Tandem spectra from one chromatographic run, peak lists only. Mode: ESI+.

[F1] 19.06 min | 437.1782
{"ions": {"79.9009": 436, "141.1290": 436, "156.0924": 410, "169.0916": 359, "184.8956": 342, "217.1035": 999, "251.0748": 367, "257.2240": 427, "295.0316": 418, "301.2105": 589, "302.2112": 350, "315.1721": 367, "320.8746": 359, "337.1424": 350, "357.3528": 444, "359.3659": 393, "364.6638": 444, "364.7205": 418, "366.2886": 410, "369.2068": 717, "371.1551": 922, "377.1868": 359, "395.2172": 453, "400.3499": 359, "418.9968": 529, "423.7156": 367, "434.3726": 478, "435.2787": 657}}

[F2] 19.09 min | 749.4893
{"ions": {"164.0061": 690, "187.0295": 563, "211.0293": 563, "226.9505": 943, "236.1633": 999, "269.9912": 535, "287.9437": 577, "294.2804": 549, "301.1488": 535, "301.2032": 788, "304.9810": 718, "371.1505": 648, "405.9213": 591, "411.1273": 718, "417.2230": 690, "439.1985": 605, "455.3109": 845, "509.9458": 549, "530.0696": 901, "614.5524": 817, "616.5276": 549, "632.4586": 746, "683.4255": 619, "685.3833": 732, "685.5135": 746, "712.4438": 591, "731.7135": 563, "745.5755": 929}}

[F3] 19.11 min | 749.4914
{"ions": {"86.0941": 370, "129.0791": 370, "158.9630": 396, "173.0803": 413, "217.1029": 775, "226.9598": 379, "265.9514": 344, "276.9329": 362, "316.1772": 465, "318.2616": 396, "337.1541": 362, "339.0425": 413, "369.0067": 448, "430.9144": 482, "455.3112": 448, "463.3520": 448, "481.9141": 388, "533.0941": 362, "541.2962": 353, "572.9116": 353, "614.2027": 353, "615.5032": 999, "688.5504": 577, "702.3863": 413, "709.3848": 448, "714.4912": 362, "736.3030": 353, "747.4489": 370}}

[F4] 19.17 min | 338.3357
{"ions": {"97.0626": 84, "97.0970": 80, "109.0993": 71, "111.1158": 87, "114.1001": 80, "128.1035": 75, "141.0931": 89, "149.1267": 78, "156.1406": 76, "167.1453": 94, "170.1488": 73, "179.1863": 73, "184.1588": 69, "195.1725": 100, "199.1859": 69, "199.8634": 76, "201.2389": 85, "212.2010": 73, "219.2106": 96, "227.2154": 94, "254.2315": 87, "261.1487": 84, "268.2594": 78, "270.9755": 76, "303.3037": 133, "321.3144": 308, "336.3161": 75, "338.3383": 999}}

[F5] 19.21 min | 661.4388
{"ions": {"107.9763": 97, "171.1495": 83, "173.0818": 77, "204.1118": 121, "217.0958": 132, "232.9936": 74, "244.9273": 86, "252.8778": 76, "265.9678": 74, "304.9723": 83, "324.1273": 118, "340.1517": 70, "359.1418": 83, "363.9367": 74, "390.6547": 81, "430.9007": 70, "477.9301": 98, "482.2693": 65, "483.1614": 90, "488.4256": 65, "581.5848": 90, "589.3776": 69, "657.8981": 83, "658.4037": 74, "658.4838": 98, "658.6233": 69, "658.9298": 84, "661.4446": 999}}

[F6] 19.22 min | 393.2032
{"ions": {"87.9075": 37, "103.0659": 41, "169.1301": 28, "201.2588": 29, "223.0554": 36, "243.7860": 22, "245.9721": 26, "256.9586": 31, "262.0727": 25, "283.9947": 24, "305.1503": 31, "325.7641": 22, "325.9293": 29, "327.2248": 105, "328.2187": 35, "332.0121": 26, "377.9324": 40, "390.9861": 32, "391.2026": 29, "391.2380": 24, "393.2083": 999}}

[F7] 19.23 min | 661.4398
{"ions": {"120.9612": 75, "173.0822": 76, "173.1162": 75, "173.1869": 103, "203.0413": 87, "212.0910": 70, "218.1218": 87, "233.0761": 76, "252.8780": 73, "321.2748": 66, "364.8912": 80, "375.9616": 83, "385.3121": 81, "389.1660": 107, "393.2089": 76, "404.2895": 66, "430.9149": 75, "475.4108": 81, "505.4370": 78, "525.6691": 68, "537.5864": 80, "616.1055": 66, "616.4267": 93, "633.7584": 73, "636.5273": 71, "657.5393": 102, "658.9160": 83, "661.4430": 999}}

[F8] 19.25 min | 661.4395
{"ions": {"164.9220": 76, "173.0780": 132, "182.1262": 53, "217.0972": 137, "254.9050": 55, "261.1425": 60, "272.3076": 65, "309.1374": 58, "315.2776": 61, "346.9108": 72, "349.1870": 60, "381.1354": 68, "383.2989": 65, "397.3125": 74, "455.3817": 76, "463.1403": 62, "463.2046": 61, "495.2572": 65, "530.5171": 62, "585.0186": 60, "599.5012": 69, "616.4714": 60, "657.9258": 60, "658.4820": 90, "658.6327": 64, "659.4416": 90, "659.6152": 79, "661.4488": 999}}

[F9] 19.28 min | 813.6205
{"ions": {"150.1243": 100, "158.0277": 65, "158.9660": 62, "226.9495": 111, "228.2006": 62, "261.1359": 72, "264.1615": 60, "326.8678": 94, "327.1378": 58, "327.2259": 999, "327.8725": 67, "328.2309": 387, "329.2377": 88, "339.1767": 63, "350.1731": 58, "355.0655": 57, "371.1454": 54, "389.2289": 58, "455.3262": 54, "566.9057": 63, "605.4476": 71, "605.9019": 63, "643.4607": 54, "649.5842": 65, "678.1053": 57, "776.5692": 61, "811.5007": 78, "813.6317": 185}}

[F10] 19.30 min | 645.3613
{"ions": {"64.0635": 76, "91.9791": 76, "158.9631": 999, "159.9664": 127, "173.0768": 88, "202.0932": 76, "211.1939": 81, "221.1813": 81, "226.9498": 122, "231.2148": 87, "306.8954": 88, "370.1807": 83, "375.9433": 78, "377.2798": 88, "463.2870": 97, "477.2017": 76, "539.0333": 78, "544.4162": 80, "577.3791": 119, "578.3909": 76, "590.7094": 85, "612.4173": 81, "642.3723": 87, "642.9193": 92, "643.3332": 93, "643.4815": 81, "643.5166": 105, "643.5544": 141}}

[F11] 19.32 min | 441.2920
{"ions": {"135.1133": 430, "172.9991": 442, "178.1310": 546, "205.1836": 581, "268.8578": 744, "276.1318": 581, "305.1584": 407, "306.8924": 430, "309.2015": 453, "358.1565": 407, "371.1586": 407, "372.1545": 395, "379.0646": 558, "381.2845": 430, "408.2708": 488, "411.4178": 535, "420.3881": 616, "421.3600": 500, "424.2657": 500, "430.3301": 430, "436.2422": 523, "438.2378": 999, "438.3978": 500, "438.4116": 453, "438.7817": 442, "439.1570": 546, "439.2490": 383, "439.4133": 651}}

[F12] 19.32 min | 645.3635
{"ions": {"90.9779": 70, "157.9708": 67, "158.9639": 999, "173.0541": 89, "173.0801": 90, "179.0699": 79, "194.9010": 67, "217.1052": 106, "249.1835": 74, "279.1830": 67, "285.2449": 74, "362.9135": 77, "371.2965": 67, "423.1964": 75, "433.2873": 90, "439.1389": 72, "480.1722": 94, "492.2763": 69, "512.3851": 107, "577.3804": 200, "578.3895": 121, "586.4755": 72, "588.6609": 79, "601.4250": 72, "613.8770": 75, "642.5322": 127, "643.5685": 116, "645.3670": 174}}

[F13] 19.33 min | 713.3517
{"ions": {"158.9613": 419, "176.1548": 88, "217.1080": 82, "226.9505": 999, "227.9523": 152, "230.8914": 96, "261.9900": 80, "270.0143": 84, "293.1277": 84, "317.2114": 82, "336.9129": 88, "362.3611": 94, "363.9276": 90, "372.1714": 82, "446.8862": 110, "505.8687": 98, "507.1393": 146, "509.3890": 88, "558.3583": 92, "568.9904": 84, "607.4241": 104, "651.5109": 92, "710.5383": 104, "711.0992": 86, "711.2335": 92, "711.4500": 116, "711.5328": 128, "711.5897": 134}}

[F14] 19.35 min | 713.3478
{"ions": {"98.1316": 83, "122.0891": 84, "128.9250": 105, "158.9639": 213, "176.9160": 89, "184.8842": 77, "198.9111": 83, "207.1321": 95, "217.1004": 70, "222.9221": 74, "226.9512": 999, "227.9565": 213, "261.1363": 77, "274.1832": 93, "294.1740": 72, "422.8883": 76, "430.9238": 76, "448.9196": 70, "449.3625": 93, "475.3725": 76, "499.4151": 88, "564.4073": 86, "627.6414": 76, "655.5239": 74, "709.4176": 76, "710.5207": 84, "710.5851": 74, "711.6100": 76}}

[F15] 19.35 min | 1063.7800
{"ions": {"90.9785": 53, "91.0821": 63, "94.0637": 55, "218.1104": 64, "226.9513": 141, "302.2026": 50, "331.2732": 51, "430.9240": 81, "450.2532": 51, "465.3355": 51, "498.8904": 49, "505.9391": 49, "509.0105": 50, "509.3967": 54, "527.4039": 72, "548.4868": 50, "574.4572": 49, "576.9261": 77, "577.3818": 999, "578.3883": 588, "578.8620": 53, "579.3903": 97, "579.4317": 86, "580.8289": 91, "825.0885": 52, "998.7233": 54, "1044.6083": 61, "1063.7812": 93}}

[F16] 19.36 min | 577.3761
{"ions": {"61.9932": 20, "90.9757": 21, "141.1590": 20, "159.0021": 23, "237.1558": 20, "240.1660": 22, "293.1700": 22, "325.2712": 20, "361.6732": 25, "371.1618": 32, "410.3740": 21, "433.7153": 21, "507.1419": 25, "509.3855": 32, "521.1410": 20, "522.8644": 21, "527.3615": 34, "541.5054": 21, "551.6539": 22, "551.7568": 22, "567.8428": 21, "573.4018": 46, "574.3934": 180, "574.4750": 43, "575.4133": 114, "575.4730": 39, "575.5255": 22, "577.3831": 999}}

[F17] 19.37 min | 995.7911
{"ions": {"109.0981": 117, "147.1134": 106, "226.9465": 101, "265.9503": 114, "362.9251": 108, "369.3444": 179, "373.9141": 110, "376.9260": 110, "409.3792": 209, "430.9137": 153, "439.1427": 132, "449.3749": 604, "449.5125": 110, "450.3647": 155, "451.8664": 106, "457.5021": 106, "467.3757": 302, "507.1491": 175, "507.3688": 134, "509.3958": 999, "510.3950": 678, "511.4056": 227, "527.4026": 494, "528.4053": 429, "529.4319": 177, "577.3914": 121, "892.8607": 110, "995.8034": 334}}

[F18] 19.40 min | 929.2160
{"ions": {"218.9276": 84, "226.9525": 191, "266.9732": 61, "305.0246": 61, "308.8918": 61, "317.9295": 70, "362.9238": 60, "369.1880": 66, "371.1572": 75, "440.2772": 99, "441.2953": 999, "442.3031": 174, "443.3118": 69, "444.3093": 61, "447.9046": 88, "457.1110": 65, "465.3368": 75, "466.3270": 96, "483.2929": 60, "509.3501": 62, "509.3832": 83, "527.3687": 66, "652.8745": 61, "856.7944": 61, "857.7618": 62, "925.5201": 80, "927.6629": 61, "929.2275": 331}}

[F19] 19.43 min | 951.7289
{"ions": {"158.9578": 63, "161.1081": 44, "177.1175": 45, "216.9248": 43, "217.1036": 47, "226.9539": 197, "232.9888": 48, "265.9643": 113, "273.0873": 43, "294.9436": 43, "299.0764": 43, "327.2249": 91, "404.0066": 53, "410.8484": 52, "421.5189": 41, "447.2729": 44, "458.7189": 42, "461.3914": 41, "465.3321": 999, "465.8226": 44, "466.3343": 255, "467.3493": 153, "469.2820": 48, "509.3888": 62, "528.3981": 41, "532.4320": 46, "577.4197": 42, "948.7751": 42}}

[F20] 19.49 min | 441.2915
{"ions": {"168.8122": 22, "187.0892": 20, "190.1260": 24, "226.9491": 27, "261.1289": 21, "296.1953": 20, "296.6990": 21, "306.8954": 30, "330.1731": 18, "340.8511": 20, "345.9150": 18, "347.7980": 23, "361.9590": 21, "371.1670": 47, "372.1604": 18, "383.1864": 20, "383.9936": 20, "390.2318": 18, "392.9178": 20, "395.7319": 20, "402.7950": 23, "411.2556": 24, "421.3521": 20, "421.6820": 25, "438.2427": 41, "438.3993": 24, "439.3661": 26, "441.2966": 999}}

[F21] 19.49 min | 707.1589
{"ions": {"214.9650": 90, "216.9393": 90, "226.9508": 262, "265.9768": 86, "286.2201": 109, "293.1681": 96, "294.9394": 92, "305.9059": 94, "315.2429": 81, "354.8976": 81, "362.9063": 94, "371.1731": 101, "397.2339": 84, "430.9179": 96, "437.9350": 99, "445.1242": 84, "450.3000": 81, "475.3989": 84, "507.1428": 81, "542.7502": 97, "567.8961": 124, "641.5003": 116, "641.5401": 92, "672.4229": 86, "673.9308": 97, "704.8399": 88, "705.4659": 146, "707.1650": 999}}

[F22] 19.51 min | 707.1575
{"ions": {"119.0388": 410, "129.9900": 364, "158.9664": 759, "161.0176": 348, "197.1614": 333, "216.9195": 356, "217.1083": 387, "217.9556": 341, "226.9489": 999, "273.1045": 348, "294.9371": 317, "337.1584": 341, "362.9291": 836, "371.3432": 325, "418.9130": 387, "421.1198": 341, "427.2892": 325, "430.9134": 565, "436.9833": 379, "461.7690": 433, "621.3770": 325, "632.9207": 372, "640.4904": 356, "642.5186": 348, "673.4322": 325, "685.6340": 565, "687.6536": 348, "705.4782": 898}}

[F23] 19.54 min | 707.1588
{"ions": {"73.0299": 243, "158.9622": 329, "200.9551": 275, "219.1030": 243, "226.9529": 373, "293.1486": 292, "302.9863": 259, "340.2829": 275, "359.2465": 265, "362.9215": 437, "363.2261": 248, "369.2137": 270, "372.1068": 243, "404.9125": 281, "430.9000": 351, "517.3040": 275, "545.4657": 459, "634.9752": 324, "640.5043": 340, "641.4163": 259, "643.5250": 254, "650.5217": 329, "672.9053": 248, "702.7618": 281, "703.4110": 275, "705.1511": 594, "705.4745": 999, "705.5934": 265}}

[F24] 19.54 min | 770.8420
{"ions": {"115.9430": 136, "158.9651": 338, "161.0211": 94, "173.0727": 90, "200.2504": 116, "217.1146": 92, "226.9493": 999, "251.1388": 96, "255.0907": 85, "330.3044": 92, "353.2621": 187, "362.9225": 264, "373.2480": 100, "391.2245": 96, "421.3157": 87, "427.2769": 83, "430.9091": 122, "431.9170": 155, "498.9007": 191, "504.2325": 90, "510.0638": 92, "566.8828": 362, "634.8761": 122, "636.0690": 104, "702.8547": 98, "729.1663": 94, "768.3369": 98, "770.8436": 100}}

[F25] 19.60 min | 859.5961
{"ions": {"111.9485": 80, "158.9599": 96, "173.0773": 80, "174.7835": 82, "197.9720": 84, "226.9515": 278, "230.9303": 86, "242.2135": 86, "266.7889": 94, "315.1540": 108, "385.2309": 75, "386.8655": 80, "388.8725": 94, "421.3142": 80, "425.2576": 87, "441.1856": 80, "441.3000": 999, "442.2973": 108, "476.9189": 77, "491.4588": 101, "595.3525": 101, "758.8766": 80, "773.8279": 82, "790.7173": 86, "815.5179": 84, "816.9508": 96, "855.7844": 86, "857.1465": 148}}

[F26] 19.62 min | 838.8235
{"ions": {"117.0918": 104, "139.1496": 94, "146.9498": 88, "158.9625": 88, "165.0626": 94, "173.0759": 209, "174.0803": 92, "226.9501": 999, "227.9723": 136, "258.2174": 94, "281.2945": 118, "294.9355": 106, "335.2114": 94, "362.9243": 293, "400.0627": 100, "429.9323": 94, "430.9197": 142, "433.9572": 90, "439.3181": 114, "446.0099": 90, "479.3727": 90, "520.9065": 94, "537.8942": 124, "566.8895": 217, "634.8730": 263, "702.8613": 307, "758.0508": 96, "783.7355": 104}}

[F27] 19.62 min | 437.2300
{"ions": {"99.0643": 261, "114.0833": 278, "150.0251": 216, "173.1111": 261, "180.0935": 284, "232.9790": 295, "233.0489": 216, "252.8817": 227, "284.2934": 216, "298.1814": 221, "315.1611": 199, "316.2928": 216, "320.8755": 216, "338.8507": 278, "339.2942": 199, "357.3494": 999, "358.3487": 687, "367.2372": 216, "371.1566": 358, "372.1717": 250, "400.3574": 233, "412.1958": 216, "413.4050": 244, "416.1939": 233, "419.3100": 255, "435.2106": 244, "435.2982": 267, "435.3787": 261}}

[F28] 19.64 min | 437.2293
{"ions": {"70.0331": 56, "120.9697": 63, "167.0010": 54, "184.8816": 63, "188.1216": 49, "214.0749": 53, "217.1068": 63, "223.7690": 52, "251.1432": 61, "252.8733": 59, "276.7457": 64, "283.2902": 57, "300.3601": 56, "300.9330": 59, "313.0016": 70, "315.2875": 54, "357.1400": 64, "357.3471": 56, "358.3603": 50, "359.3583": 87, "371.1647": 263, "395.2988": 49, "396.1183": 64, "421.3677": 61, "422.3549": 57, "434.2049": 61, "434.3625": 56, "437.2358": 999}}

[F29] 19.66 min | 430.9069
{"ions": {"90.9774": 86, "105.0636": 78, "112.0408": 61, "149.0270": 61, "151.1092": 74, "158.9610": 211, "181.8362": 56, "182.8872": 74, "186.2183": 72, "224.9467": 56, "226.8643": 56, "226.9501": 999, "238.0766": 86, "294.9402": 117, "295.0170": 74, "320.8714": 58, "332.2874": 75, "345.1552": 69, "349.1874": 74, "358.3015": 67, "363.9294": 70, "387.1735": 67, "395.3505": 64, "410.3948": 56, "415.2594": 56, "428.2806": 70, "429.2550": 56, "430.9060": 60}}

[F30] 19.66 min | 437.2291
{"ions": {"121.0968": 69, "184.8817": 74, "200.1391": 58, "203.1917": 57, "210.2483": 57, "216.9238": 79, "226.9475": 72, "232.8875": 87, "249.9179": 55, "264.8118": 75, "265.9596": 72, "270.9654": 68, "289.1490": 83, "305.1534": 57, "340.3471": 71, "357.3436": 99, "359.8101": 60, "371.1668": 65, "372.1646": 58, "373.1649": 74, "389.9395": 60, "418.1607": 83, "418.2624": 57, "434.3277": 74, "435.1721": 60, "435.2570": 60, "435.3344": 57, "437.2345": 999}}

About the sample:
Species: Peltigera hymenina (lichen)
MS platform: maXis
Method: UHPLC C18, Maxis Q-TOF, positive ESI
Extract: 50:50 acetonitrile/water
Material: lichen surface scrape
Study: Peltigera sp Lichen Average Surface Scrape
